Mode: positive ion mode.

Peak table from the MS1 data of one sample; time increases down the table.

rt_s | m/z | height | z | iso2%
807 | 336.312 | 5.9e1 | - | -
807 | 578.146 | 3.6e1 | - | -
807 | 542.139 | 3.0e1 | - | -
807 | 140.994 | 2.4e1 | - | -
808 | 111.123 | 1.6e1 | - | -
808 | 532.308 | 1.4e1 | - | -
809 | 473.229 | 4.7e1 | - | -
809 | 291.098 | 2.9e1 | - | -
810 | 917.433 | 7.5e1 | - | -
810 | 491.242 | 6.5e1 | - | -
810 | 578.152 | 5.9e1 | - | -
810 | 1024.353 | 3.5e1 | - | -
810 | 101.073 | 1.8e1 | - | -
810 | 537.153 | 7.4e1 | 1 | -
810 | 713.153 | 4.2e1 | - | -
810 | 639.065 | 3.6e1 | - | -
811 | 271.084 | 6.1e1 | - | -
811 | 528.290 | 5.7e1 | - | -
811 | 781.255 | 3.2e1 | - | -
811 | 531.216 | 2.0e1 | - | -
811 | 1469.613 | 1.7e1 | - | -
811 | 1013.413 | 1.5e1 | - | -
811 | 939.393 | 1.4e1 | - | -
811 | 529.339 | 5.6e1 | - | -
811 | 536.147 | 5.3e1 | - | -
811 | 510.210 | 4.9e1 | - | -
811 | 512.689 | 3.0e1 | - | -
811 | 1121.273 | 2.5e1 | - | -
811 | 1501.586 | 1.7e1 | - | -
811 | 1049.331 | 1.6e1 | - | -
812 | 1503.565 | 7.3e1 | 1 | 64
812 | 1024.369 | 3.7e1 | - | -
812 | 712.140 | 3.3e1 | - | -
812 | 992.451 | 2.9e1 | - | -
812 | 693.125 | 2.1e1 | - | -
812 | 779.250 | 2.0e1 | - | -
812 | 715.143 | 2.0e1 | - | -
812 | 1047.354 | 1.7e1 | - | -
812 | 1447.644 | 1.5e1 | - | -
812 | 247.048 | 1.5e1 | - | -
812 | 894.424 | 7.1e1 | - | -
812 | 713.137 | 4.7e1 | - | -
812 | 507.216 | 3.9e1 | - | -
812 | 991.465 | 3.7e1 | - | -
812 | 539.651 | 2.9e1 | - | -
812 | 543.149 | 2.9e1 | - | -
812 | 1043.347 | 2.7e1 | - | -
812 | 973.359 | 2.4e1 | - | -
812 | 889.450 | 2.0e1 | - | -
812 | 781.759 | 1.9e1 | - | -
812 | 1124.259 | 1.6e1 | - | -
813 | 948.438 | 4.5e1 | - | -
813 | 1020.383 | 3.7e1 | - | -
813 | 300.962 | 3.3e1 | - | -
813 | 1501.564 | 1.6e1 | 1 | -
813 | 165.988 | 1.5e1 | - | -
813 | 780.259 | 4.2e1 | 2 | -
813 | 270.583 | 3.5e1 | - | -
813 | 1018.349 | 2.4e1 | - | -
813 | 1122.277 | 1.6e1 | - | -
814 | 336.305 | 5.8e1 | - | -
814 | 291.594 | 5.3e1 | 1 | -
814 | 888.453 | 4.3e1 | - | -
814 | 747.337 | 2.0e1 | - | -
814 | 617.381 | 1.5e1 | - | -
814 | 306.958 | 1.4e1 | - | -
814 | 542.147 | 4.0e1 | - | -
814 | 530.350 | 2.6e1 | - | -
814 | 521.184 | 2.3e1 | - | -
814 | 141.986 | 2.0e1 | - | -
815 | 745.346 | 1.9e1 | - | -
815 | 101.078 | 1.8e1 | - | -
815 | 1561.471 | 1.8e1 | - | -
815 | 918.426 | 2.5e1 | - | -
815 | 531.228 | 2.3e1 | - | -
815 | 303.964 | 1.5e1 | - | -
816 | 578.157 | 4.7e1 | - | -
816 | 142.991 | 1.7e1 | - | -
816 | 339.266 | 1.4e1 | - | -
817 | 186.983 | 2.6e1 | - | -
817 | 223.976 | 1.7e1 | - | -
817 | 182.962 | 3.4e1 | - | -
817 | 291.096 | 1.8e1 | - | -
819 | 484.242 | 3.7e1 | - | -
819 | 165.983 | 1.8e1 | - | -
819 | 540.160 | 5.3e1 | - | -
820 | 184.983 | 5.7e1 | - | -
820 | 165.986 | 1.7e1 | - | -
820 | 158.964 | 2.7e1 | - | -
820 | 245.869 | 1.6e1 | - | -
821 | 639.085 | 1.7e1 | - | -
822 | 277.206 | 5.9e1 | - | -
822 | 458.218 | 1.6e1 | - | -
823 | 417.212 | 8.2e1 | - | -
823 | 537.152 | 1.9e1 | - | -
823 | 550.354 | 1.6e1 | - | -
823 | 333.120 | 4.3e1 | - | -
823 | 182.959 | 2.9e1 | - | -
823 | 418.224 | 2.6e1 | - | -
824 | 263.227 | 3.3e1 | - | -
